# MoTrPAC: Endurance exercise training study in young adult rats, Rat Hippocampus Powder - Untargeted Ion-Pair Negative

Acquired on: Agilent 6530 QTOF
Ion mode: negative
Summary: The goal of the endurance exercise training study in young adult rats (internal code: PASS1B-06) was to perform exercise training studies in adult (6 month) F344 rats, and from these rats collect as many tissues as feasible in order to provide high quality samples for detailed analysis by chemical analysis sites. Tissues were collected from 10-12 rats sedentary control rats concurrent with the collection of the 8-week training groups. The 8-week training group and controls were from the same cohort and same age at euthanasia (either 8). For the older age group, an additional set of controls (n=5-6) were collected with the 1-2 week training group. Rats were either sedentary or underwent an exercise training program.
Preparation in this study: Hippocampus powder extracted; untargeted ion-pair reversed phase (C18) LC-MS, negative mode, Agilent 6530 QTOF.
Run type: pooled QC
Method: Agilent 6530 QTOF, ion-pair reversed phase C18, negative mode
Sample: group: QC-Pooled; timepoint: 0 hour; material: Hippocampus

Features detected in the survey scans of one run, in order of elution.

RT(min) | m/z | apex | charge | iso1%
12.97 | 695.032 | 1.2e3 | - | -
12.97 | 841.037 | 1.1e3 | - | -
12.99 | 558.329 | 3.2e3 | 1 | 31
12.99 | 715.039 | 1.3e3 | - | -
13.01 | 428.276 | 1.5e3 | - | -
13.01 | 733.051 | 1.3e3 | - | -
13.01 | 657.031 | 1.3e3 | - | -
13.02 | 555.354 | 1.6e3 | - | -
13.02 | 727.031 | 1.4e3 | - | -
13.02 | 783.071 | 1.2e3 | - | -
13.04 | 673.032 | 1.4e3 | - | -
13.04 | 641.038 | 1.3e3 | - | -
13.04 | 853.043 | 1.2e3 | - | -
13.04 | 665.042 | 1.2e3 | - | -
13.06 | 647.034 | 1.9e3 | - | -
13.06 | 657.042 | 1.8e3 | - | -
13.06 | 645.032 | 1.8e3 | - | -
13.06 | 749.046 | 1.5e3 | - | -
13.06 | 759.036 | 1.4e3 | - | -
13.06 | 559.037 | 1.4e3 | - | -
13.06 | 777.035 | 1.2e3 | - | -
13.06 | 549.029 | 1.1e3 | - | -
13.07 | 751.034 | 1.5e3 | - | -
13.07 | 671.040 | 1.5e3 | - | -
13.07 | 795.038 | 1.5e3 | - | -
13.07 | 775.036 | 1.4e3 | - | -
13.07 | 701.042 | 1.3e3 | - | -
13.07 | 731.034 | 1.3e3 | - | -
13.09 | 643.032 | 1.7e3 | - | -
13.09 | 845.036 | 1.4e3 | - | -
13.09 | 861.052 | 1.4e3 | - | -
13.09 | 251.096 | 1.3e3 | - | -
13.09 | 811.055 | 1.2e3 | - | -
13.09 | 628.040 | 1.1e3 | - | -
13.09 | 909.031 | 1.0e3 | - | -
13.11 | 611.030 | 1.9e3 | - | -
13.11 | 621.038 | 1.8e3 | - | -
13.11 | 799.039 | 1.5e3 | - | -
13.11 | 385.272 | 1.5e3 | - | -
13.11 | 563.031 | 1.4e3 | - | -
13.11 | 557.025 | 1.3e3 | - | -
13.11 | 634.036 | 1.2e3 | - | -
13.11 | 561.026 | 1.2e3 | - | -
13.12 | 735.046 | 2.0e3 | - | -
13.12 | 681.035 | 1.7e3 | - | -
13.12 | 803.036 | 1.7e3 | - | -
13.12 | 717.044 | 1.6e3 | - | -
13.12 | 695.041 | 1.6e3 | - | -
13.12 | 801.042 | 1.5e3 | - | -
13.14 | 807.037 | 1.8e3 | - | -
13.14 | 919.029 | 1.6e3 | - | -
13.14 | 847.045 | 1.5e3 | - | -
13.14 | 805.047 | 1.4e3 | - | -
13.14 | 667.035 | 1.3e3 | - | -
13.14 | 889.059 | 1.2e3 | - | -
13.16 | 356.172 | 3.5e3 | 1 | 29
13.16 | 613.027 | 1.9e3 | - | -
13.16 | 591.029 | 1.4e3 | - | -
13.16 | 565.027 | 1.2e3 | - | -
13.16 | 726.041 | 1.2e3 | - | -
13.17 | 378.154 | 3.8e3 | 1 | 22
13.17 | 375.180 | 3.1e3 | - | -
13.17 | 293.176 | 2.7e3 | - | -
13.17 | 637.040 | 1.7e3 | - | -
13.17 | 773.050 | 1.7e3 | - | -
13.17 | 657.044 | 1.5e3 | - | -
13.17 | 639.042 | 1.5e3 | - | -
13.17 | 765.039 | 1.5e3 | - | -
13.17 | 595.037 | 1.5e3 | - | -
13.17 | 831.041 | 1.3e3 | - | -
13.17 | 623.037 | 1.2e3 | - | -
13.17 | 644.036 | 1.2e3 | - | -
13.17 | 943.044 | 1.1e3 | - | -
13.17 | 463.131 | 1.0e3 | - | -
13.19 | 581.029 | 1.8e3 | - | -
13.19 | 563.025 | 1.5e3 | - | -
13.19 | 733.040 | 1.4e3 | - | -
13.19 | 603.034 | 1.3e3 | - | -
13.19 | 731.047 | 1.3e3 | - | -
13.19 | 857.057 | 1.2e3 | - | -
13.19 | 573.034 | 1.2e3 | - | -
13.19 | 648.037 | 1.1e3 | - | -
13.19 | 505.007 | 1.0e3 | - | -
13.21 | 593.024 | 1.7e3 | - | -
13.21 | 587.022 | 1.6e3 | - | -
13.21 | 669.040 | 1.6e3 | - | -
13.21 | 869.048 | 1.5e3 | - | -
13.21 | 817.043 | 1.5e3 | - | -
13.21 | 612.029 | 1.2e3 | - | -
13.21 | 589.029 | 1.2e3 | - | -
13.22 | 635.041 | 1.4e3 | - | -
13.22 | 143.992 | 1.4e3 | - | -
13.22 | 692.052 | 1.0e3 | - | -
13.24 | 697.036 | 2.2e3 | 1 | 43
13.24 | 685.036 | 2.1e3 | - | -
13.24 | 803.044 | 1.8e3 | - | -
13.24 | 638.039 | 1.6e3 | - | -
13.24 | 599.022 | 1.4e3 | - | -
13.24 | 818.037 | 1.4e3 | - | -
13.24 | 620.031 | 1.2e3 | - | -
